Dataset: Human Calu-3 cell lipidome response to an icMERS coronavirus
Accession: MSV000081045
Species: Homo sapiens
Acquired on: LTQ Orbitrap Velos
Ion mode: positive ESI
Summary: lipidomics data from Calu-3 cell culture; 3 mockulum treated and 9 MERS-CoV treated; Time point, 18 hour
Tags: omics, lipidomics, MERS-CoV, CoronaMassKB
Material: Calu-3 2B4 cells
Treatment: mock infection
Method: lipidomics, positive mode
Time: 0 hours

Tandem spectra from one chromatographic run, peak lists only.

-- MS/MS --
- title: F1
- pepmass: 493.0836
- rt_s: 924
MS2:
476.1264 = 9999 / 475.2328 = 2114 / 118.9804 = 1420 / 433.3646 = 208
405.3306 = 205

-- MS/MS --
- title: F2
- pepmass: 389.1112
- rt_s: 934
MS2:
371.3357 = 9999 / 361.4026 = 3525 / 372.3255 = 2037 / 255.2697 = 1582
331.1446 = 1474 / 231.1971 = 1110 / 297.3243 = 1092 / 193.1026 = 1059
305.1501 = 1055 / 287.1157 = 980 / 185.0975 = 940 / 303.9845 = 839
241.2092 = 826 / 135.0280 = 815 / 315.2476 = 810 / 247.2298 = 792
326.9343 = 781 / 183.1211 = 780 / 302.2871 = 654 / 188.1712 = 654
175.2026 = 626 / 194.1586 = 556 / 123.0733 = 547 / 319.3310 = 546
316.3704 = 545 / 121.0059 = 537 / 258.2558 = 536 / 332.6577 = 535

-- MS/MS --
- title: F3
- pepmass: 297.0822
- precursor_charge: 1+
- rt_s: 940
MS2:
219.1406 = 9999 / 281.0880 = 6093 / 279.3095 = 2341 / 181.1050 = 1492
205.1167 = 1139 / 141.0606 = 624 / 193.1586 = 612 / 251.3005 = 302
167.1371 = 261 / 261.3011 = 211

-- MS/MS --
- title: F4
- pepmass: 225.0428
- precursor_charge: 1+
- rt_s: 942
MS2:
208.9622 = 9999 / 207.1228 = 7328 / 165.1100 = 3874 / 167.1832 = 2348
181.2094 = 1985 / 111.0827 = 1892 / 211.0541 = 1625 / 151.0474 = 1468
137.1121 = 1418 / 189.2137 = 1286 / 95.1101 = 1194 / 125.1213 = 1162
183.1856 = 951 / 210.1083 = 679 / 168.1292 = 676 / 197.1521 = 610
163.1657 = 513 / 180.0994 = 469 / 169.1707 = 454 / 205.2376 = 441
153.1670 = 399 / 147.1107 = 276 / 166.0766 = 243

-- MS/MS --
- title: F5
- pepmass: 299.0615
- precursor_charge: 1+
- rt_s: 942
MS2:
271.2822 = 9999 / 270.2784 = 4571 / 281.2661 = 1883 / 281.1894 = 1272
243.1360 = 1067 / 254.2588 = 1054 / 91.0546 = 1032 / 281.1295 = 990
90.0091 = 807 / 117.0842 = 801 / 170.1429 = 781 / 171.1926 = 779

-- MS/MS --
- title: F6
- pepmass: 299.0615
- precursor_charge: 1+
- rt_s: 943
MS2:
281.2456 = 9999 / 283.0553 = 6269 / 282.2216 = 1760 / 263.3005 = 801
253.2590 = 678 / 239.2531 = 631 / 220.1736 = 521 / 264.2268 = 478
285.0850 = 470 / 221.1731 = 462 / 185.0644 = 338 / 195.0520 = 285
225.1404 = 269 / 243.2354 = 263 / 205.1389 = 259 / 215.2509 = 239
267.3075 = 234 / 254.2855 = 230 / 149.0319 = 223 / 235.8484 = 222
199.0840 = 207 / 139.1457 = 206

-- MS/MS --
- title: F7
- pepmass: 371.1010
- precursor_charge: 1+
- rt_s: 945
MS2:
285.0095 = 9999 / 195.0359 = 7416 / 266.9989 = 4670 / 116.9678 = 3864
299.0610 = 1241 / 281.0506 = 1160 / 329.0822 = 826 / 149.0449 = 793
355.0699 = 749 / 128.9526 = 510 / 268.2659 = 439 / 268.9799 = 350
263.1922 = 349 / 339.0369 = 337 / 111.0430 = 291 / 191.1089 = 282
283.7706 = 280 / 260.1725 = 260 / 202.8387 = 244 / 126.9438 = 235

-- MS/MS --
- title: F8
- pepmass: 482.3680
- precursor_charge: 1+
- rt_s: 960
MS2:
465.3220 = 9999 / 227.1016 = 1229 / 464.5146 = 1001 / 183.9576 = 231

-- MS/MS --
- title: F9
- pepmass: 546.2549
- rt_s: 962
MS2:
529.3734 = 9999 / 485.2440 = 1603 / 528.4135 = 1109 / 208.0096 = 324
486.3480 = 318 / 335.3099 = 243 / 403.2924 = 232 / 183.9666 = 231
441.3098 = 204

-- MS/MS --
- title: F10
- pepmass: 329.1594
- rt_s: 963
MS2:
268.2632 = 9999 / 98.9839 = 7514 / 187.1116 = 5351 / 269.1910 = 1356
226.8854 = 1328 / 209.0947 = 913 / 227.1425 = 835 / 174.9912 = 799
135.0807 = 607 / 149.0588 = 448 / 171.1047 = 446 / 130.9385 = 436
151.1063 = 403 / 133.9943 = 379 / 174.8124 = 357 / 118.1141 = 352
120.9519 = 351 / 165.9711 = 350 / 125.9700 = 343 / 230.1522 = 340

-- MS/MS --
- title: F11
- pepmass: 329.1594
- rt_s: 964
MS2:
273.1116 = 9999 / 268.2550 = 8593 / 253.0353 = 6576 / 269.1602 = 5580
311.3255 = 5131 / 250.9717 = 3506 / 213.0444 = 3154 / 187.1639 = 3100
207.1774 = 1435 / 217.1427 = 1225 / 209.2296 = 1196 / 259.0531 = 1110
312.2406 = 840 / 227.2741 = 784 / 293.3196 = 738 / 174.9918 = 734
245.0928 = 611 / 135.0977 = 603 / 176.9760 = 587 / 283.3332 = 562
206.1360 = 547 / 215.1814 = 547 / 185.2012 = 491 / 271.2319 = 484
282.0333 = 462 / 284.2804 = 425 / 183.1844 = 418 / 157.0331 = 404

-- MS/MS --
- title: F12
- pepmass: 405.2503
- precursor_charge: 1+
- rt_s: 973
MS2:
303.1813 = 9999 / 375.2515 = 4143 / 291.1940 = 1318 / 128.9526 = 750
100.9245 = 679 / 372.7176 = 678 / 308.9429 = 654 / 157.0575 = 614
340.1975 = 602 / 268.0147 = 588 / 193.2290 = 582 / 119.0182 = 581
140.9500 = 581 / 147.9884 = 540 / 161.8201 = 506

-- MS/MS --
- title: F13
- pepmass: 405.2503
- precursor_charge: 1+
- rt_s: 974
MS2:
303.1941 = 9999 / 375.3673 = 6796 / 331.1918 = 5248 / 387.3839 = 4751
307.0909 = 827 / 345.3592 = 781 / 275.1936 = 753 / 349.2143 = 616
320.3692 = 609 / 308.3042 = 519 / 329.2386 = 517 / 398.3672 = 509
388.1912 = 500 / 289.0975 = 489 / 255.1475 = 425 / 363.3490 = 387
306.2467 = 372 / 347.3908 = 365 / 269.9745 = 364 / 283.2917 = 348
183.0453 = 341 / 321.1074 = 333 / 203.1771 = 320 / 233.1994 = 295
360.7978 = 289 / 293.0350 = 263 / 257.2750 = 260 / 333.3504 = 257

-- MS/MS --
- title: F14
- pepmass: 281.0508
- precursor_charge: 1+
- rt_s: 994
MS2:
263.2562 = 9999 / 223.1935 = 1041 / 179.2058 = 742 / 253.2508 = 641
111.0688 = 536 / 267.1221 = 533 / 221.1751 = 479 / 225.2861 = 414
160.8972 = 378 / 167.2101 = 364 / 165.1958 = 361 / 109.0900 = 328
127.1385 = 320 / 207.1785 = 303 / 137.1240 = 299 / 97.0975 = 288
153.1389 = 283 / 141.0563 = 277 / 113.0468 = 265 / 177.2126 = 251
149.1257 = 235 / 185.1593 = 215

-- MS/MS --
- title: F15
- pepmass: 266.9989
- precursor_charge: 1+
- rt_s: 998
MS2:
249.2722 = 9999 / 231.2485 = 2243 / 211.1740 = 2124 / 155.0922 = 1371
209.1711 = 1321 / 109.1291 = 1155 / 151.1784 = 1056 / 161.1707 = 1048
207.1591 = 831 / 235.2174 = 726 / 217.2116 = 582 / 97.1051 = 571
95.0930 = 454 / 169.1493 = 389 / 99.0030 = 376 / 81.0394 = 367
238.2599 = 337 / 113.0846 = 336 / 193.2391 = 284 / 197.2227 = 239
222.1423 = 234 / 189.2194 = 229 / 135.1353 = 227 / 213.1155 = 203

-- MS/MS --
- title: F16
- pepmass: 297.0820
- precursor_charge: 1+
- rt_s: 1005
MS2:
281.1045 = 9999 / 279.2942 = 7865 / 219.1218 = 5624 / 261.2917 = 2319
151.1585 = 1293 / 137.1172 = 990 / 181.2115 = 855 / 237.2608 = 743
205.2456 = 578 / 109.1263 = 575 / 179.1283 = 505 / 233.2269 = 474
141.0642 = 461 / 251.2463 = 403 / 269.3324 = 368 / 119.0711 = 366
95.1132 = 328 / 163.1907 = 320 / 209.2202 = 302 / 169.1099 = 292
83.0501 = 289 / 177.1729 = 272 / 183.2055 = 264 / 91.1192 = 256
125.1343 = 252 / 165.1828 = 246 / 238.2542 = 230 / 155.0918 = 226

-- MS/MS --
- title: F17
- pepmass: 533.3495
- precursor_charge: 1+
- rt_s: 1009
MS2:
515.4291 = 9999 / 194.9926 = 3781 / 441.3409 = 3335 / 477.3263 = 2842
516.3937 = 2033 / 473.1611 = 1496 / 451.3585 = 1283 / 475.4733 = 1188
379.3698 = 961 / 513.2259 = 838 / 474.5365 = 829 / 457.5153 = 641
417.3127 = 633 / 510.8112 = 577 / 490.2990 = 571 / 249.1617 = 560
374.3806 = 486 / 339.6910 = 468 / 385.4289 = 458 / 410.4188 = 457
488.7660 = 451 / 269.1006 = 447 / 449.2046 = 442 / 471.3750 = 441
433.4586 = 434 / 501.2763 = 385 / 221.9145 = 373 / 426.2130 = 367

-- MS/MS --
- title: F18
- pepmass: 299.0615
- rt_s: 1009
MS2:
271.2821 = 9999 / 282.2544 = 2414 / 281.1870 = 2251 / 94.0850 = 2246
253.1949 = 2213 / 264.2401 = 2194 / 232.7981 = 2043 / 215.1447 = 1957
237.9828 = 1937 / 219.9326 = 1910 / 195.1048 = 1816 / 97.0258 = 1792
234.9034 = 1736 / 251.0662 = 1611 / 97.0346 = 1598

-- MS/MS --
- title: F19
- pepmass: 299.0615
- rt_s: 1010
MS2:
281.2917 = 9999 / 283.2100 = 5219 / 271.2988 = 4052 / 263.2149 = 3750
282.2565 = 3444 / 253.2980 = 1938 / 137.0378 = 1421 / 215.1518 = 1378
241.1084 = 1017 / 243.1841 = 842 / 211.2584 = 632 / 221.2609 = 622
201.2285 = 578 / 267.1914 = 497 / 125.0866 = 463 / 245.2523 = 424
268.7672 = 410 / 225.2226 = 394 / 185.2153 = 363 / 144.1646 = 357
115.1132 = 339 / 123.0772 = 321 / 150.9174 = 320 / 155.0737 = 301
179.1760 = 273 / 192.9495 = 268 / 229.1503 = 263 / 150.0356 = 263

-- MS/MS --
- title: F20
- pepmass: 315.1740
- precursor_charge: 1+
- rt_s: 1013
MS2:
117.0077 = 9999 / 193.0941 = 1437 / 297.1987 = 1028 / 195.1113 = 518
121.0296 = 301

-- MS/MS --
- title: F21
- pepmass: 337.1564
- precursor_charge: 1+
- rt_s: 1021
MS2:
337.1558 = 9999 / 95.0850 = 431 / 123.1160 = 351 / 109.1006 = 343
135.0800 = 287 / 149.1322 = 196 / 256.0306 = 192 / 276.0896 = 187
97.8526 = 187 / 226.9324 = 183 / 297.0121 = 178 / 326.1477 = 178
286.1985 = 170 / 108.1320 = 160

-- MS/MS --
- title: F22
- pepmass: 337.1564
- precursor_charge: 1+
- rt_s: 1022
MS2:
163.0838 = 9999 / 177.2073 = 6115 / 259.2294 = 5131 / 239.2469 = 4487
320.3067 = 4250 / 291.1537 = 4085 / 305.2057 = 3902 / 277.2952 = 3835
279.2538 = 3390 / 265.2869 = 2926 / 97.1366 = 2836 / 154.9042 = 2787
207.1547 = 2764 / 197.2169 = 2337 / 135.1514 = 2256 / 153.0561 = 2209
307.3275 = 2198 / 151.0388 = 2170 / 293.2202 = 1997 / 263.2632 = 1990
267.3115 = 1952 / 193.2107 = 1936 / 211.2007 = 1742 / 292.2056 = 1740
301.3701 = 1638 / 309.3444 = 1547 / 249.2977 = 1439 / 245.1897 = 1270

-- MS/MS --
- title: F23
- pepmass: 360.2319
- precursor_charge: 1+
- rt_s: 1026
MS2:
343.4243 = 9999 / 342.2187 = 6074 / 303.0874 = 2966 / 301.1363 = 2529
304.1143 = 2173 / 276.1309 = 1965 / 325.3054 = 1957 / 183.1764 = 1880
315.2305 = 1855 / 286.2485 = 1841 / 302.2356 = 1673 / 195.1585 = 1338
312.3346 = 1338 / 277.3031 = 1249 / 274.9272 = 1229 / 271.1947 = 1213
96.1135 = 1188 / 191.1240 = 994 / 208.1318 = 975 / 188.1822 = 974
340.6810 = 959 / 230.1539 = 895 / 316.9409 = 876 / 217.1244 = 871
319.2672 = 814 / 222.1757 = 809 / 333.3992 = 795 / 178.2041 = 787

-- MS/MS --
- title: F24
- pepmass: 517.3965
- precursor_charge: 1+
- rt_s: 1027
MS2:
431.3365 = 9999 / 517.3973 = 9911 / 363.2727 = 1110 / 487.4009 = 1033
388.2818 = 821 / 461.3365 = 685 / 128.9534 = 438 / 499.3657 = 337
142.0745 = 333 / 288.6928 = 326 / 366.9964 = 325 / 252.9814 = 316
398.9966 = 304 / 209.0504 = 302 / 449.3914 = 297 / 272.8885 = 284
440.9481 = 282 / 177.0228 = 276 / 118.9457 = 264 / 115.9873 = 263

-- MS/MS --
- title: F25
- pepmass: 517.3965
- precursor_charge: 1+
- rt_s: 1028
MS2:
431.4194 = 9999 / 487.5247 = 2580 / 499.2828 = 2484 / 362.4095 = 1983
461.3661 = 1981 / 364.3880 = 1941 / 500.3101 = 1577 / 457.2388 = 1102
459.3466 = 945 / 432.3474 = 801 / 363.2990 = 605 / 275.2112 = 466
474.2827 = 434 / 458.3553 = 407 / 473.3222 = 394 / 361.2527 = 393
377.3653 = 368 / 481.5327 = 352 / 388.2631 = 316 / 271.0597 = 315
417.3251 = 282 / 325.2857 = 253 / 425.3307 = 245 / 478.3997 = 242
313.7311 = 226 / 456.2110 = 222 / 418.3463 = 218 / 302.1685 = 213

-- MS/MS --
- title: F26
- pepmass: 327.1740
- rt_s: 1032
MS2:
207.0275 = 9999 / 250.9842 = 6386 / 309.2556 = 4606 / 285.2360 = 1189
225.1493 = 879 / 249.2819 = 770 / 284.2565 = 769 / 183.1411 = 715
175.0078 = 680 / 267.1279 = 586 / 169.0682 = 539 / 205.0867 = 500
268.2237 = 464 / 310.2784 = 456 / 89.1134 = 343 / 207.9410 = 334
136.9383 = 332 / 239.1649 = 298 / 271.2177 = 296 / 105.0593 = 292
295.2124 = 284 / 177.1313 = 282 / 122.9900 = 276 / 197.0870 = 256
191.0843 = 252 / 181.0583 = 246 / 141.0889 = 240 / 281.1899 = 231

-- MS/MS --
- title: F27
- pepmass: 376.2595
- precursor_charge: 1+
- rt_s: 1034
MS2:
358.2242 = 9999 / 359.3058 = 7886 / 293.2997 = 3254 / 291.0000 = 2397
331.2791 = 2242 / 341.3630 = 1706 / 340.2303 = 1660 / 294.1643 = 1568
302.1992 = 1454 / 313.3712 = 1311 / 244.2050 = 1240 / 292.2465 = 1170
128.8259 = 1116 / 321.1211 = 1109 / 241.2284 = 1029 / 254.1774 = 999
267.1189 = 975 / 332.3643 = 894 / 330.3217 = 859 / 316.2177 = 788
333.2006 = 705 / 150.9819 = 677 / 270.3067 = 658 / 264.1038 = 630
344.2717 = 587 / 320.2926 = 574 / 272.8983 = 572 / 237.1770 = 548

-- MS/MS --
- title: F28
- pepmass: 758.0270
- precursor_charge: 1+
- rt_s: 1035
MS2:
281.1670 = 9999 / 429.2053 = 7026 / 184.0442 = 6269 / 740.7963 = 5273
697.8132 = 4968 / 503.2713 = 4899 / 673.5112 = 2727 / 699.9932 = 2605
341.0921 = 2479 / 672.6526 = 2106 / 608.3785 = 1947 / 607.5027 = 1831
739.4899 = 1670 / 654.1179 = 1618 / 603.6815 = 1579 / 299.1694 = 1571
265.0934 = 1548 / 615.5989 = 1277 / 411.2660 = 1238 / 698.6264 = 1191
355.2126 = 1137 / 474.5677 = 1104 / 535.6450 = 1053 / 428.2087 = 1023
669.6032 = 1014 / 725.5115 = 1009 / 628.5783 = 982 / 303.6969 = 974

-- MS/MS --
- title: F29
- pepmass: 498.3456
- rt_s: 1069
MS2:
184.0732 = 9999 / 185.0768 = 4162 / 186.0776 = 3152 / 498.3392 = 499
480.3360 = 322

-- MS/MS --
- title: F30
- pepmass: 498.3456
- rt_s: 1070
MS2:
480.3328 = 9999 / 183.9989 = 5986 / 184.9661 = 3081 / 185.9857 = 2024
481.3317 = 793 / 478.4454 = 412

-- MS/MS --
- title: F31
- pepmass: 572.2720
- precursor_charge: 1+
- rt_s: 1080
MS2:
511.2193 = 9999 / 167.9796 = 2785 / 572.2712 = 1728 / 184.0725 = 745
460.3639 = 543 / 185.9894 = 543 / 529.2266 = 504 / 124.9377 = 435
512.2098 = 322 / 128.9518 = 305 / 148.8564 = 266 / 544.9044 = 265
434.1650 = 265 / 299.0003 = 259 / 136.9910 = 244 / 558.6298 = 241

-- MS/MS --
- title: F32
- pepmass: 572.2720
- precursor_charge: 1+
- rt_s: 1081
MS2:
511.3476 = 9999 / 554.5391 = 1356 / 512.3586 = 1006 / 555.4752 = 797
553.6980 = 769 / 537.3944 = 575 / 460.4700 = 516 / 487.1793 = 373
557.5844 = 338 / 488.0789 = 264 / 389.4352 = 242 / 514.5530 = 240
168.0203 = 236 / 513.4277 = 231 / 527.4630 = 229 / 495.3995 = 225
456.0025 = 209

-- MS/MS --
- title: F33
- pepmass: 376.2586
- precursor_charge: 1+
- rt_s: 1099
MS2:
359.2144 = 9999 / 358.3551 = 9963 / 293.1169 = 7361 / 316.1644 = 2659
303.3011 = 2572 / 209.1626 = 2148 / 331.2180 = 2141 / 320.3642 = 1627
319.3412 = 1605 / 335.6506 = 1531 / 313.2144 = 1529 / 290.9921 = 1361
169.1109 = 1357 / 331.9406 = 1305 / 279.1602 = 1265 / 244.0942 = 1247
318.0653 = 1222 / 249.2964 = 1142 / 191.1688 = 1134 / 307.1488 = 1083
263.2442 = 1074 / 137.1169 = 1009 / 299.2499 = 993 / 195.0956 = 917
190.0935 = 871 / 340.3093 = 841 / 291.9900 = 827 / 334.2546 = 813

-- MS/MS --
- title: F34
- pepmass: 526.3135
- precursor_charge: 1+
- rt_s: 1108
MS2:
509.3989 = 9999 / 510.3563 = 9794 / 191.1225 = 6225 / 398.2019 = 4243
454.1932 = 3303 / 484.4565 = 1791 / 342.3909 = 1614 / 386.3742 = 1129
469.4062 = 1094 / 382.1537 = 977 / 466.3220 = 959 / 474.4966 = 591
511.5127 = 511 / 437.4753 = 473 / 518.7670 = 452 / 341.2816 = 424
477.4448 = 412 / 482.4380 = 402 / 367.2274 = 397 / 325.3113 = 380
149.1007 = 377 / 485.4247 = 344 / 507.6023 = 339 / 467.4012 = 334
355.3763 = 329 / 483.4678 = 327 / 283.3062 = 313 / 492.4571 = 303

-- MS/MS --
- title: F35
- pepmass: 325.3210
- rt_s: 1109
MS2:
307.2027 = 9999 / 298.3095 = 8178 / 269.2159 = 3034 / 308.3030 = 2317
289.2907 = 1431 / 309.3525 = 1199 / 284.1957 = 1053 / 267.1518 = 837
279.2783 = 759 / 266.1902 = 699 / 255.2476 = 694 / 123.1079 = 638
297.1540 = 629 / 151.1209 = 537 / 251.2480 = 534 / 281.1071 = 517
225.1744 = 513 / 291.2827 = 483 / 195.1172 = 477 / 270.1930 = 465
137.0110 = 423 / 247.9904 = 405 / 265.2029 = 374 / 229.0304 = 351
247.1145 = 351 / 317.2505 = 341 / 197.1410 = 335 / 153.1985 = 321

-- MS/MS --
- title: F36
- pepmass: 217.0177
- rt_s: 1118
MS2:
199.0291 = 9999 / 155.0052 = 7553 / 173.1129 = 7065 / 175.0573 = 4780
157.0541 = 3103 / 189.1343 = 1160 / 161.2040 = 1120 / 159.0537 = 895
132.9959 = 870 / 95.1193 = 696 / 110.9076 = 684 / 200.2086 = 666
86.9767 = 553 / 129.0835 = 546 / 157.9397 = 546 / 135.0966 = 546
115.0466 = 430 / 85.1073 = 348 / 114.1018 = 336

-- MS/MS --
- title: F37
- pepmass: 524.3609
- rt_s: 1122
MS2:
184.0732 = 9999 / 185.0768 = 3850 / 186.0775 = 2895 / 506.3509 = 460
524.3610 = 430 / 104.1068 = 255

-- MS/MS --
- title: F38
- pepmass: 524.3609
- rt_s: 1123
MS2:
506.4341 = 9999 / 183.9917 = 7509 / 185.0136 = 2900 / 186.0229 = 2096
507.3855 = 291 / 504.5151 = 268 / 339.3055 = 267

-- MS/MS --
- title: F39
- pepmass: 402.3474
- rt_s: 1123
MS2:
402.3479 = 9999 / 343.2747 = 1052 / 342.2722 = 440 / 240.2407 = 116
283.2639 = 98 / 241.2430 = 89 / 239.2360 = 63 / 144.1015 = 58

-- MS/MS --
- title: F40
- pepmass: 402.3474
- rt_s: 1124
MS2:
343.2960 = 9999 / 342.3310 = 2768 / 384.3213 = 1535 / 385.3849 = 898
240.2119 = 881 / 283.3102 = 778 / 241.1910 = 701 / 85.0310 = 644
357.4016 = 518 / 344.2248 = 442 / 86.0645 = 399 / 315.2445 = 356
341.6713 = 320 / 367.1569 = 244 / 327.2795 = 240 / 291.2009 = 238
277.0995 = 231 / 239.2955 = 222 / 282.0482 = 212 / 349.3488 = 212
393.7198 = 204

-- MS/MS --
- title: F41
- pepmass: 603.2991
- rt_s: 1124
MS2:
459.2482 = 9999 / 104.1068 = 4580 / 518.3214 = 2256 / 146.9817 = 786
486.2669 = 488 / 313.2750 = 255 / 545.3405 = 234

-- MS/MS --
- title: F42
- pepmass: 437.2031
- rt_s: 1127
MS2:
419.3903 = 9999 / 377.4051 = 2740 / 391.4079 = 2472 / 187.0701 = 2220
401.4121 = 1681 / 112.9132 = 1423 / 325.2298 = 1301 / 392.4293 = 1174
323.0045 = 1130 / 420.4558 = 1125 / 379.2688 = 1106 / 237.2054 = 861
169.0606 = 806 / 363.4242 = 804 / 297.2217 = 747 / 193.1505 = 715
217.2638 = 663 / 372.4258 = 644 / 393.4072 = 587 / 279.2738 = 577
123.0050 = 513 / 381.2107 = 482 / 149.1603 = 477 / 353.2910 = 464
137.0005 = 454 / 359.4293 = 442 / 291.2592 = 439 / 319.3843 = 401

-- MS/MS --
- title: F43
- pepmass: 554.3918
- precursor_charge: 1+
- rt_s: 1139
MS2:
496.5010 = 9999 / 536.3540 = 1562 / 537.4500 = 1011 / 413.4187 = 877
495.4326 = 729 / 184.0616 = 602 / 498.3900 = 562 / 520.4768 = 501
518.5236 = 399 / 509.4295 = 368 / 227.2195 = 363 / 480.5231 = 312
547.0820 = 299 / 391.7349 = 288 / 545.3864 = 285 / 546.0239 = 270
513.5312 = 236 / 284.1123 = 231 / 519.5140 = 224 / 385.2825 = 223
319.2047 = 213

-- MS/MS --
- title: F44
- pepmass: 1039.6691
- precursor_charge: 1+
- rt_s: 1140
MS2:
459.2479 = 9999 / 485.2634 = 8315 / 104.1067 = 5527 / 544.3369 = 4794
146.9816 = 3735 / 518.3210 = 3418 / 339.2891 = 1698 / 361.2691 = 298

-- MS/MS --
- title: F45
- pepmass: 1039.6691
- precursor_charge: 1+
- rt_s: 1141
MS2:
544.3944 = 9999 / 518.3353 = 9169 / 485.3289 = 2070 / 459.3666 = 1896
625.3416 = 610 / 536.5508 = 467 / 543.6102 = 315 / 510.5915 = 298

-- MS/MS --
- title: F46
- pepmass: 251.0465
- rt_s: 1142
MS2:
233.2428 = 9999 / 123.0589 = 2423 / 167.2128 = 1629 / 109.0998 = 1296
195.1824 = 1073 / 191.1622 = 1058 / 209.2477 = 841 / 117.0690 = 776
177.2131 = 767 / 149.1610 = 752 / 174.9999 = 621 / 234.1411 = 611
121.0327 = 455 / 159.1227 = 429 / 105.0254 = 424 / 207.1476 = 423
135.1543 = 423 / 223.2759 = 397 / 166.0973 = 338 / 232.2003 = 327
141.1115 = 316 / 179.0535 = 308 / 127.0643 = 290 / 178.0529 = 289
155.0794 = 278 / 113.1130 = 251

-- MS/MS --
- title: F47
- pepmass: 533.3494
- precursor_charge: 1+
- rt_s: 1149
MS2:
515.5574 = 9999 / 474.4226 = 3840 / 473.4063 = 3657 / 514.9402 = 3535
475.3146 = 3325 / 413.2671 = 2282 / 447.4468 = 2152 / 516.4030 = 2052
477.4349 = 1910 / 487.3888 = 1804 / 313.2024 = 1763 / 497.4421 = 1554
137.1661 = 1527 / 405.9698 = 1233 / 524.5443 = 1185 / 418.4548 = 876
455.5428 = 848 / 194.9333 = 842 / 151.1550 = 842 / 397.3424 = 834
147.9129 = 819 / 491.2510 = 813 / 343.1935 = 761 / 407.3282 = 749
221.2169 = 724 / 239.0995 = 721 / 182.0775 = 685 / 381.2150 = 660

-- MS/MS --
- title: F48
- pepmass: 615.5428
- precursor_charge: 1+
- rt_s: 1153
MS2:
503.5034 = 9999 / 476.5139 = 4204 / 504.4832 = 2093 / 502.7838 = 2001
477.5346 = 685 / 460.5468 = 622 / 598.6021 = 459 / 364.3814 = 445
461.5004 = 408 / 140.1105 = 408 / 501.4980 = 213 / 348.3857 = 205

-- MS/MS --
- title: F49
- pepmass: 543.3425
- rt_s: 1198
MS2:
485.2963 = 9999 / 535.1325 = 1870 / 525.4050 = 1349 / 283.3512 = 1043
526.4760 = 863 / 215.1048 = 768 / 430.3899 = 554 / 483.0562 = 447
284.3122 = 420 / 499.7940 = 392 / 460.5228 = 353 / 431.4715 = 308
458.2991 = 286 / 508.3763 = 283 / 291.2138 = 240 / 524.7039 = 226
507.4516 = 208

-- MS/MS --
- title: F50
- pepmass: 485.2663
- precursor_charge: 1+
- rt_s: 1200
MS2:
133.0017 = 9999 / 351.1772 = 3442 / 146.9332 = 2116 / 333.2130 = 2086
169.0475 = 1577 / 467.2720 = 1373 / 339.3661 = 1324 / 335.1910 = 1116
441.4214 = 682 / 442.3909 = 638 / 279.1235 = 632 / 187.1905 = 589
468.4468 = 556 / 151.0833 = 437 / 243.1404 = 433 / 138.9988 = 421
361.2728 = 363 / 315.1465 = 349 / 425.4071 = 334 / 285.2121 = 328
359.2769 = 281 / 261.2361 = 266 / 340.3045 = 261 / 244.2244 = 249
122.9982 = 249 / 273.1920 = 248 / 291.2246 = 241 / 111.0768 = 238

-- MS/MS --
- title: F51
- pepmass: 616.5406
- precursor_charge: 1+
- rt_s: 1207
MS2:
503.4974 = 9999 / 504.4961 = 5956 / 502.5194 = 3086 / 476.5081 = 2331
477.4854 = 1691 / 461.4886 = 1052 / 475.4658 = 556 / 462.4583 = 396
140.0717 = 393 / 460.4820 = 349 / 601.6163 = 283 / 599.5859 = 223
600.5674 = 205
